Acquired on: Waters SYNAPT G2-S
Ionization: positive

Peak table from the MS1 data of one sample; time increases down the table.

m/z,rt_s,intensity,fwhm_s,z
730.282,792,8.1e2,8,-
595.260,792,6.8e2,10,-
715.355,792,6.3e2,8,-
445.182,792,5.8e2,21,-
638.315,792,5.7e2,9,-
341.181,792,5.6e2,15,-
789.380,792,4.8e2,5,-
503.216,793,6.2e2,9,-
662.316,793,5.2e2,11,-
502.195,794,5.6e2,12,-
617.245,794,5.4e2,21,-
649.307,794,4.6e2,5,-
329.110,795,9.1e2,5,-
462.206,795,8.2e2,25,-
856.379,795,5.7e2,4,-
681.853,795,5.7e2,13,-
78.985,795,5.3e2,14,-
418.155,796,6.7e2,6,-
709.357,796,5.4e2,11,-
111.092,798,8.8e2,6,-
307.132,798,7.6e2,7,-
702.320,798,7.2e2,5,-
449.201,798,6.7e2,18,-
574.257,798,5.8e2,10,-
474.190,798,5.3e2,7,-
459.179,798,4.7e2,9,-
600.287,799,6.9e2,8,-
701.324,799,7.9e2,4,-
403.150,799,5.8e2,19,-
843.381,799,5.0e2,3,-
472.177,799,6.6e2,13,-
599.793,799,5.8e2,5,-
338.144,799,5.4e2,24,-
657.293,799,5.4e2,8,-
275.106,799,4.9e2,3,-
699.300,800,6.4e2,12,-
646.833,800,5.3e2,14,-
454.155,800,4.8e2,3,-
564.766,800,4.6e2,2,-
175.119,800,4.6e2,14,-
706.341,800,6.3e2,4,-
681.847,800,5.2e2,12,-
560.234,801,8.9e2,10,-
556.249,801,8.5e2,4,-
505.234,801,6.7e2,3,-
279.132,801,5.8e2,7,-
752.886,801,5.4e2,7,-
241.272,801,5.2e2,23,-
906.256,801,6.2e2,16,-
589.211,801,5.1e2,5,-
597.315,801,5.0e2,14,-
251.041,801,4.8e2,9,-
773.353,801,7.3e2,31,-
328.122,801,4.8e2,8,-
347.313,802,8.2e2,33,-
485.201,802,6.0e2,2,-
581.291,802,4.9e2,8,-
682.351,802,4.8e2,17,-
428.034,802,7.8e2,5,-
631.281,802,7.5e2,8,-
502.202,802,6.0e2,7,-
908.258,802,4.9e2,25,-
561.793,802,4.9e2,6,-
418.153,802,4.5e2,4,-
719.325,803,8.1e2,7,-
546.210,803,5.5e2,11,-
347.134,803,5.5e2,18,-
647.306,803,5.5e2,8,-
397.139,803,5.4e2,4,-
812.345,803,7.3e2,6,1
470.135,803,5.2e2,10,-
518.175,803,4.6e2,11,-
504.224,803,4.6e2,3,-
586.290,803,4.5e2,5,-
329.112,803,7.3e2,3,-
163.042,803,6.2e2,39,-
556.258,803,5.3e2,5,-
277.118,803,5.0e2,9,-
391.172,804,5.4e2,5,-
773.344,804,5.0e2,3,-
294.144,804,4.5e2,7,-
595.261,805,5.6e2,8,-
627.279,805,5.5e2,7,-
434.191,805,4.6e2,2,-
489.193,806,9.4e2,5,-
741.314,806,8.5e2,4,-
816.390,806,7.9e2,13,-
485.206,806,8.6e2,14,-
715.308,806,6.7e2,22,-
246.079,806,6.6e2,5,-
320.114,806,6.3e2,4,-
698.317,806,6.2e2,14,-
687.200,806,5.2e2,6,-
158.951,806,5.1e2,19,-
758.334,806,4.6e2,27,-
362.368,806,7.8e2,22,-
608.300,806,6.8e2,4,-
363.159,806,5.4e2,8,-
752.234,806,5.3e2,27,-
388.151,806,5.2e2,5,-
78.985,806,4.5e2,3,-
686.247,806,8.1e2,8,-
307.126,806,7.0e2,2,-
261.077,806,5.2e2,4,-
431.167,806,5.0e2,3,-
436.209,806,5.0e2,4,-
147.011,806,4.8e2,6,-
447.180,806,4.6e2,8,-
772.351,807,9.4e2,17,-
594.280,807,6.1e2,8,-
688.284,807,5.3e2,13,-
730.279,807,7.4e2,12,-
616.265,807,6.0e2,10,-
252.124,807,4.9e2,10,-
418.170,807,4.7e2,11,-
622.301,807,4.6e2,4,-
480.224,808,7.4e2,3,-
834.235,808,6.7e2,23,-
560.226,808,6.6e2,8,-
801.319,808,6.1e2,4,-
578.256,808,5.9e2,9,-
503.215,808,5.9e2,12,-
715.318,808,5.6e2,6,-
278.103,808,5.5e2,7,-
275.095,808,6.9e2,13,-
671.273,808,6.5e2,4,-
628.265,808,4.9e2,3,-
635.299,808,4.7e2,3,-
610.183,808,8.2e2,74,-
644.278,808,6.6e2,3,-
453.187,808,6.0e2,8,-
462.186,809,8.0e2,4,-
790.368,809,6.2e2,4,-
374.145,809,8.7e2,10,-
760.212,809,7.2e2,6,-
487.506,809,7.1e2,31,-
702.313,809,7.0e2,8,-
280.096,809,7.7e2,8,-
578.240,809,4.7e2,3,-
673.338,809,4.5e2,5,-
718.351,809,4.5e2,5,-
684.192,811,5.3e2,6,-
433.181,811,5.0e2,14,-
856.380,811,8.4e2,10,-
604.272,811,7.5e2,8,-
397.142,811,6.7e2,17,-
773.347,811,5.6e2,6,-
396.197,811,4.7e2,7,-
523.242,811,8.2e2,6,-
471.176,811,6.2e2,3,-
649.286,811,5.5e2,10,-
303.089,811,5.3e2,31,-
296.295,811,5.2e2,6,-
341.181,811,5.2e2,18,-
529.247,811,5.2e2,8,-
621.291,813,8.4e2,12,-
586.253,813,6.4e2,19,-
534.233,813,4.6e2,7,-
573.230,813,6.1e2,8,-
719.326,813,7.5e2,22,1
575.241,813,6.3e2,11,-
698.321,813,6.2e2,9,-
254.121,813,5.3e2,17,-
718.336,814,4.7e2,6,-
730.286,814,6.7e2,12,-
241.271,814,5.4e2,19,-
261.078,814,4.8e2,8,-
596.233,814,4.8e2,15,-
227.003,814,4.8e2,8,-
502.198,816,6.8e2,15,-
681.851,816,6.5e2,12,2
574.249,816,5.7e2,11,-
454.162,816,5.2e2,8,-
717.361,816,6.3e2,13,-
534.243,816,5.3e2,11,-
297.144,816,5.1e2,5,-
560.245,817,9.0e2,4,-
578.256,817,7.3e2,18,-
181.086,817,6.0e2,15,-
457.161,817,4.8e2,16,-
505.232,817,8.9e2,10,-
686.200,817,7.3e2,26,-
374.142,817,6.1e2,4,-
507.216,817,5.9e2,11,-
472.176,817,5.9e2,7,-
546.210,817,5.9e2,3,-
753.385,817,5.1e2,9,-
645.281,817,4.8e2,9,-
906.255,817,4.7e2,12,-
560.225,818,6.6e2,17,-
459.181,818,4.6e2,5,-
345.088,818,5.2e2,15,-
233.047,818,4.6e2,44,-
397.142,818,7.0e2,22,-
463.194,818,5.9e2,3,-
613.251,818,4.7e2,7,-
772.355,818,8.0e2,11,1
418.152,818,6.4e2,14,-
427.152,818,5.9e2,6,-
405.167,818,5.1e2,5,-
